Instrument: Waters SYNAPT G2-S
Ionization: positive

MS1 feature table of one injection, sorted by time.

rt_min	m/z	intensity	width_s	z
0.98	173.962	1.2e3	16	-
0.98	332.113	1.0e3	15	-
0.98	229.098	9.8e2	15	-
0.98	238.072	7.8e2	17	-
0.98	186.992	7.2e2	20	-
1.04	364.063	3.3e3	20	-
1.04	180.052	3.2e3	20	-
1.04	245.150	3.1e3	20	-
1.04	163.087	3.0e3	20	-
1.04	184.108	2.9e3	15	-
1.04	157.014	2.5e3	16	-
1.04	122.026	2.3e3	33	-
1.04	168.030	1.6e3	20	-
1.04	197.006	1.5e3	15	-
1.04	159.077	1.5e3	20	-
1.04	354.129	1.1e3	16	-
1.04	162.056	1.0e3	20	-
1.10	147.045	3.3e3	15	-
1.10	212.055	3.2e3	23	-
1.10	360.031	2.5e3	23	-
1.10	101.060	2.1e3	16	-
1.10	230.102	2.0e3	25	-
1.10	306.154	2.0e3	23	-
1.10	116.107	1.9e3	32	-
1.10	238.094	1.8e3	28	-
1.10	211.108	1.3e3	23	-
1.10	227.103	1.2e3	37	-
1.10	148.062	1.1e3	20	-
1.10	121.076	1.0e3	25	-
1.10	177.066	9.9e2	28	-
1.10	272.111	8.6e2	15	-
1.10	135.092	8.6e2	15	-
1.10	178.123	7.7e2	15	-
1.10	341.028	7.6e2	28	-
1.18	303.072	2.5e3	28	-
1.18	367.063	2.3e3	23	-
1.18	213.087	2.2e3	28	-
1.18	213.124	2.0e3	36	-
1.18	182.129	1.6e3	16	-
1.18	184.097	1.3e3	25	-
